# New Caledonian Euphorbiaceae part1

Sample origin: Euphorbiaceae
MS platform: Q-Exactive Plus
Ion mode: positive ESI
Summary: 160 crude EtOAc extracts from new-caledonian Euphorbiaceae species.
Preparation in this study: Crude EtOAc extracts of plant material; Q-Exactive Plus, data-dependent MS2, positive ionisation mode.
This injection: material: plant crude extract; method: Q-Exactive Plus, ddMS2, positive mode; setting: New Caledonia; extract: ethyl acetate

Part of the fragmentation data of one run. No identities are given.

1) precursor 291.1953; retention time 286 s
#1 (55.0186,12)
#2 (55.0549,15)
#3 (57.0705,12)
#4 (67.0548,22)
#5 (69.0704,17)
#6 (79.0547,23)
#7 (81.0704,34)
#8 (91.0546,15)
#9 (93.0702,24)
#10 (95.0495,13)
#11 (95.0858,25)
#12 (105.0701,17)
#13 (107.0493,16)
#14 (107.0858,20)
#15 (109.0286,16)
#16 (109.0649,13)
#17 (109.1013,18)
#18 (119.0857,23)
#19 (121.1009,14)
#20 (123.0808,14)
#21 (131.0854,14)
#22 (133.1014,13)
#23 (135.0802,15)
#24 (145.1011,13)
#25 (147.0803,16)
#26 (149.0960,16)
#27 (273.1846,12)
#28 (291.1950,100)

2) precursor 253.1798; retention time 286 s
#1 (55.0548,15)
#2 (57.0706,18)
#3 (67.0548,25)
#4 (69.0704,21)
#5 (71.0858,5)
#6 (79.0546,16)
#7 (81.0704,74)
#8 (82.0737,8)
#9 (83.0861,19)
#10 (93.0703,26)
#11 (95.0859,47)
#12 (97.1013,6)
#13 (105.0702,11)
#14 (107.0856,25)
#15 (109.0650,100)
#16 (109.1015,23)
#17 (119.0854,25)
#18 (121.1011,13)
#19 (123.0805,10)
#20 (125.0960,9)
#21 (133.1009,14)
#22 (135.1165,5)
#23 (147.1165,5)
#24 (155.9746,4)
#25 (157.1011,5)
#26 (189.1635,4)
#27 (207.1742,4)
#28 (235.1684,10)

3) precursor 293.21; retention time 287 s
#1 (55.0550,21)
#2 (64.0659,24)
#3 (67.0548,31)
#4 (69.0704,23)
#5 (71.0861,19)
#6 (79.0546,16)
#7 (81.0703,39)
#8 (83.0859,19)
#9 (91.0544,14)
#10 (93.0702,24)
#11 (95.0495,61)
#12 (95.0858,31)
#13 (105.0701,16)
#14 (107.0857,21)
#15 (109.0648,14)
#16 (109.1013,25)
#17 (119.0857,14)
#18 (121.1011,18)
#19 (133.1011,16)
#20 (135.1170,14)
#21 (137.0960,14)
#22 (147.1167,13)
#23 (149.0961,19)
#24 (151.1116,100)
#25 (163.1114,24)
#26 (165.1276,15)
#27 (177.1273,13)
#28 (293.2090,35)

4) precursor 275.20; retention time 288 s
#1 (55.0549,24)
#2 (67.0549,32)
#3 (69.0704,27)
#4 (79.0546,26)
#5 (81.0704,44)
#6 (91.0546,49)
#7 (93.0703,37)
#8 (95.0859,47)
#9 (105.0701,80)
#10 (107.0857,30)
#11 (109.0651,15)
#12 (109.1014,24)
#13 (117.0702,12)
#14 (119.0857,75)
#15 (121.0646,12)
#16 (121.1012,25)
#17 (131.0857,26)
#18 (133.1012,100)
#19 (135.0803,14)
#20 (145.1011,36)
#21 (147.1168,67)
#22 (149.0959,18)
#23 (159.1167,26)
#24 (161.1321,20)
#25 (173.1325,16)
#26 (257.1898,15)
#27 (261.0755,21)
#28 (275.2004,86)

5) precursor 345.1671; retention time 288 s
#1 (52.9125,5)
#2 (57.0704,7)
#3 (69.0706,9)
#4 (81.0704,10)
#5 (83.0861,6)
#6 (84.0061,4)
#7 (107.0859,8)
#8 (109.1011,8)
#9 (114.0917,7)
#10 (119.0860,6)
#11 (121.1009,7)
#12 (123.0802,9)
#13 (125.0960,7)
#14 (135.0804,6)
#15 (161.1322,6)
#16 (174.1125,6)
#17 (241.2345,6)
#18 (318.3607,5)
#19 (345.1678,100)

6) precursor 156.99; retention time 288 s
#1 (72.9377,3)
#2 (74.9381,29)
#3 (78.9975,6)
#4 (92.9485,10)
#5 (97.0079,16)
#6 (106.9922,34)
#7 (110.0715,3)
#8 (113.9639,3)
#9 (115.9642,100)
#10 (125.0026,54)
#11 (126.9556,3)
#12 (133.9746,24)

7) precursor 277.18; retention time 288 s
#1 (55.0549,14)
#2 (57.0705,9)
#3 (67.0548,22)
#4 (69.0704,16)
#5 (71.0861,9)
#6 (79.0547,25)
#7 (81.0704,28)
#8 (83.0860,12)
#9 (93.0702,42)
#10 (95.0858,33)
#11 (97.0651,100)
#12 (105.0699,14)
#13 (107.0857,36)
#14 (109.1014,33)
#15 (119.0856,19)
#16 (121.1013,24)
#17 (123.0807,12)
#18 (125.0597,70)
#19 (125.0961,13)
#20 (133.1012,20)
#21 (135.1167,22)
#22 (137.0959,10)
#23 (147.1168,16)
#24 (149.1325,15)
#25 (151.1116,41)
#26 (153.1271,13)
#27 (164.1195,19)
#28 (165.1273,17)

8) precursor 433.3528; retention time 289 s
#1 (55.0549,24)
#2 (57.0705,31)
#3 (67.0549,46)
#4 (69.0705,46)
#5 (71.0862,46)
#6 (79.0548,10)
#7 (81.0703,81)
#8 (83.0859,34)
#9 (85.1017,9)
#10 (91.0541,7)
#11 (93.0704,56)
#12 (95.0857,100)
#13 (97.0651,14)
#14 (97.1016,14)
#15 (105.0703,10)
#16 (107.0857,35)
#17 (109.1014,47)
#18 (119.0855,10)
#19 (121.1011,66)
#20 (123.1168,12)
#21 (133.1012,24)
#22 (135.1171,46)
#23 (137.1327,8)
#24 (147.1168,11)
#25 (149.1326,15)
#26 (153.1270,11)
#27 (163.1115,8)
#28 (361.3069,10)

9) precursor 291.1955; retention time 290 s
#1 (55.0549,14)
#2 (57.0706,100)
#3 (67.0548,29)
#4 (79.0547,18)
#5 (81.0703,24)
#6 (85.0652,90)
#7 (91.0545,11)
#8 (93.0702,20)
#9 (95.0495,25)
#10 (95.0858,15)
#11 (97.1015,12)
#12 (107.0494,19)
#13 (107.0857,18)
#14 (109.1014,28)
#15 (111.0806,10)
#16 (119.0856,19)
#17 (121.1013,11)
#18 (123.0440,13)
#19 (137.0960,28)
#20 (145.1010,13)
#21 (147.0804,15)
#22 (149.0962,11)
#23 (163.1116,23)
#24 (179.1066,20)
#25 (207.1378,20)
#26 (245.1897,19)
#27 (273.1846,17)
#28 (291.1950,28)

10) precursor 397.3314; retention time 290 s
#1 (55.0549,16)
#2 (57.0341,12)
#3 (57.0706,54)
#4 (67.0548,54)
#5 (69.0705,50)
#6 (71.0861,51)
#7 (79.0547,19)
#8 (81.0703,100)
#9 (83.0860,38)
#10 (85.1019,19)
#11 (93.0703,43)
#12 (95.0859,100)
#13 (97.0652,21)
#14 (97.1015,21)
#15 (98.0968,23)
#16 (105.0700,16)
#17 (107.0858,55)
#18 (109.1015,48)
#19 (119.0856,35)
#20 (121.1013,58)
#21 (123.1173,18)
#22 (133.1014,21)
#23 (135.1167,44)
#24 (147.1168,16)
#25 (149.1327,25)
#26 (183.1743,16)
#27 (216.0756,15)
#28 (361.3094,27)

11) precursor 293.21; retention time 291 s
#1 (55.0549,23)
#2 (57.0706,100)
#3 (58.0740,29)
#4 (64.0008,22)
#5 (67.0548,36)
#6 (69.0705,14)
#7 (79.0548,20)
#8 (81.0704,40)
#9 (85.0653,75)
#10 (86.0686,29)
#11 (93.0703,24)
#12 (95.0496,45)
#13 (95.0860,30)
#14 (105.0703,15)
#15 (107.0859,20)
#16 (109.0652,25)
#17 (109.1015,31)
#18 (119.0856,21)
#19 (133.1011,14)
#20 (137.0961,24)
#21 (138.0994,18)
#22 (145.1012,14)
#23 (149.0960,18)
#24 (151.1116,49)
#25 (163.1116,24)
#26 (208.1419,14)
#27 (275.1999,15)
#28 (293.2095,29)

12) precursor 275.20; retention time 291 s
#1 (55.0550,21)
#2 (63.8868,19)
#3 (63.8907,19)
#4 (67.0549,27)
#5 (69.0706,24)
#6 (79.0548,21)
#7 (81.0704,50)
#8 (83.0860,16)
#9 (91.0547,53)
#10 (93.0704,32)
#11 (95.0860,34)
#12 (105.0702,81)
#13 (107.0861,32)
#14 (109.1015,18)
#15 (117.0700,13)
#16 (119.0858,80)
#17 (121.1012,20)
#18 (131.0857,24)
#19 (133.1014,100)
#20 (135.1171,11)
#21 (145.1011,23)
#22 (147.1168,64)
#23 (149.0963,16)
#24 (159.1172,20)
#25 (161.1325,18)
#26 (173.1325,17)
#27 (257.1903,12)
#28 (275.2007,91)
